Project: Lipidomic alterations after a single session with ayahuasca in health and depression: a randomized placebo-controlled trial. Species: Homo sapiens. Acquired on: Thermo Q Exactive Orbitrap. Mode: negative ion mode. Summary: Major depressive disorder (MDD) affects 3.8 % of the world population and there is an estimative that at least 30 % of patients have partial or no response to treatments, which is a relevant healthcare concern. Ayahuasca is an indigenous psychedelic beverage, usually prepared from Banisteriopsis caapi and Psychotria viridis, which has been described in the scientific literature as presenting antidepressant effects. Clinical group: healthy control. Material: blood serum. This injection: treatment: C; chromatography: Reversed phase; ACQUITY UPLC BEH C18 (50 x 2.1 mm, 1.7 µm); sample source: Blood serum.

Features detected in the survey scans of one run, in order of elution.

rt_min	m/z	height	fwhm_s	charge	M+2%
13.31	384.987	1.5e5	7	-	-
13.32	230.028	4.8e5	14	-	-
13.32	208.935	3.4e5	15	-	-
13.32	203.093	2.1e5	9	-	-
13.32	406.288	1.6e5	10	-	-
13.33	286.003	2.6e5	25	-	-
13.33	376.954	2.5e5	15	-	-
13.33	303.145	1.8e5	5	-	-
13.33	101.061	1.6e5	8	-	-
13.33	177.982	1.4e5	3	-	-
13.34	470.284	3.0e5	4	-	-
13.34	523.331	2.6e5	5	-	-
13.34	449.098	2.5e5	16	-	-
13.34	140.972	2.3e5	30	-	-
13.34	375.202	2.2e5	6	-	-
13.34	336.952	2.0e5	12	-	-
13.34	122.061	1.8e5	18	-	-
13.34	506.955	1.7e5	6	-	-
13.35	309.032	3.9e5	19	-	-
13.35	623.976	2.5e5	17	-	-
13.35	328.885	1.9e5	9	-	-
13.35	871.690	1.8e5	4	-	-
13.37	558.988	4.2e5	8	-	-
13.37	389.077	3.1e5	22	-	-
13.37	229.045	3.0e5	13	-	-
13.37	519.031	2.8e5	19	-	-
13.37	260.946	2.6e5	9	-	-
13.37	285.065	1.9e5	6	-	-
13.37	174.955	1.9e5	5	-	-
13.37	598.956	1.6e5	6	-	-
13.37	491.247	1.4e5	6	-	-
13.38	580.969	3.7e5	8	-	-
13.38	342.949	3.6e5	18	-	-
13.38	650.951	2.9e5	11	-	-
13.38	255.949	2.6e5	9	-	-
13.38	434.980	2.6e5	6	-	-
13.38	159.975	1.4e5	6	-	-
13.39	209.004	3.9e5	13	-	-
13.39	509.005	3.7e5	12	-	-
13.39	610.995	3.1e5	10	-	-
